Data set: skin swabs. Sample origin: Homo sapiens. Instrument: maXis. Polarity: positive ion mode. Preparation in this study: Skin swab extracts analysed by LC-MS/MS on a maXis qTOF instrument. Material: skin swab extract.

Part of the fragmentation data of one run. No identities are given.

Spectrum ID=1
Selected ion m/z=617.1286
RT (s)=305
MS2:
133.0884 (rel. int. 100)
177.1094 (rel. int. 96)
617.1351 (rel. int. 96)
373.1962 (rel. int. 95)
371.1481 (rel. int. 93)
217.1030 (rel. int. 91)
567.2850 (rel. int. 85)
159.1019 (rel. int. 82)
369.1694 (rel. int. 78)
162.0291 (rel. int. 70)

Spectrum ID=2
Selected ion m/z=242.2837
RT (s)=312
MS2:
242.2857 (rel. int. 100)
223.1617 (rel. int. 8)
189.1730 (rel. int. 7)

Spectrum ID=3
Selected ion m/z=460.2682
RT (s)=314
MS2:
415.2115 (rel. int. 100)
119.0850 (rel. int. 90)
460.2717 (rel. int. 60)
416.2216 (rel. int. 25)
281.1375 (rel. int. 23)
120.0890 (rel. int. 14)
135.0784 (rel. int. 12)
271.2390 (rel. int. 6)
136.0859 (rel. int. 5)
417.1651 (rel. int. 5)

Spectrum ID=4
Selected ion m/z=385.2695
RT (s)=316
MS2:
185.0921 (rel. int. 100)
203.1018 (rel. int. 36)
385.2696 (rel. int. 17)
175.1069 (rel. int. 9)
186.0965 (rel. int. 9)
204.1054 (rel. int. 3)

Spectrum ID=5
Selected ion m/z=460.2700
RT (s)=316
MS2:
119.0854 (rel. int. 100)
415.2117 (rel. int. 76)
135.0813 (rel. int. 23)
416.2162 (rel. int. 21)
193.9240 (rel. int. 15)
113.9611 (rel. int. 14)
120.0859 (rel. int. 11)
376.1254 (rel. int. 11)
417.1496 (rel. int. 11)
296.1666 (rel. int. 11)

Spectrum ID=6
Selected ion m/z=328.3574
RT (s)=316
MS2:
328.3577 (rel. int. 100)
309.2486 (rel. int. 60)
127.0864 (rel. int. 20)
310.2516 (rel. int. 11)
226.2098 (rel. int. 7)
187.0721 (rel. int. 6)
145.0929 (rel. int. 4)
142.9380 (rel. int. 4)
155.0813 (rel. int. 4)
270.2720 (rel. int. 4)

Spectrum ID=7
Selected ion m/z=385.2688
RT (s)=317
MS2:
185.0918 (rel. int. 100)
385.2728 (rel. int. 35)
203.1024 (rel. int. 24)
175.1070 (rel. int. 11)
203.0786 (rel. int. 5)
305.1331 (rel. int. 5)
126.0756 (rel. int. 4)
157.0571 (rel. int. 4)
89.0582 (rel. int. 4)
186.0621 (rel. int. 4)

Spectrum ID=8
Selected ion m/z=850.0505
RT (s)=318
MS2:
807.9979 (rel. int. 100)
850.0502 (rel. int. 34)
814.1818 (rel. int. 22)
133.0836 (rel. int. 17)
808.1978 (rel. int. 15)
582.3056 (rel. int. 14)
685.7180 (rel. int. 12)
721.3950 (rel. int. 12)
263.1412 (rel. int. 11)
524.7614 (rel. int. 11)

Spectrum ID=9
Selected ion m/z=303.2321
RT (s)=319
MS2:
123.1145 (rel. int. 100)
257.2193 (rel. int. 70)
149.1304 (rel. int. 56)
258.2318 (rel. int. 41)
201.1624 (rel. int. 41)
195.1367 (rel. int. 38)
229.1881 (rel. int. 31)
133.1076 (rel. int. 27)
227.1417 (rel. int. 26)
285.2937 (rel. int. 22)

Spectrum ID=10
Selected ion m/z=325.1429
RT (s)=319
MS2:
325.1422 (rel. int. 100)
309.2560 (rel. int. 50)
307.9358 (rel. int. 21)
181.0744 (rel. int. 20)
307.1720 (rel. int. 19)
161.1298 (rel. int. 18)
267.2621 (rel. int. 17)
307.1918 (rel. int. 16)
159.1159 (rel. int. 15)
323.3508 (rel. int. 15)

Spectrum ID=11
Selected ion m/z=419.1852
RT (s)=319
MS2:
358.2987 (rel. int. 100)
270.2419 (rel. int. 78)
193.9216 (rel. int. 73)
314.2698 (rel. int. 61)
113.9639 (rel. int. 57)
315.2795 (rel. int. 43)
314.1795 (rel. int. 39)
229.9451 (rel. int. 36)
359.2889 (rel. int. 34)
114.9701 (rel. int. 31)

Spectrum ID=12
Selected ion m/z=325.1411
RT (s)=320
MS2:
325.1397 (rel. int. 100)
277.1138 (rel. int. 52)
209.1537 (rel. int. 46)
142.9370 (rel. int. 45)
266.2083 (rel. int. 42)
308.1956 (rel. int. 40)
97.0995 (rel. int. 34)
84.9361 (rel. int. 33)
197.0921 (rel. int. 29)
285.0161 (rel. int. 24)
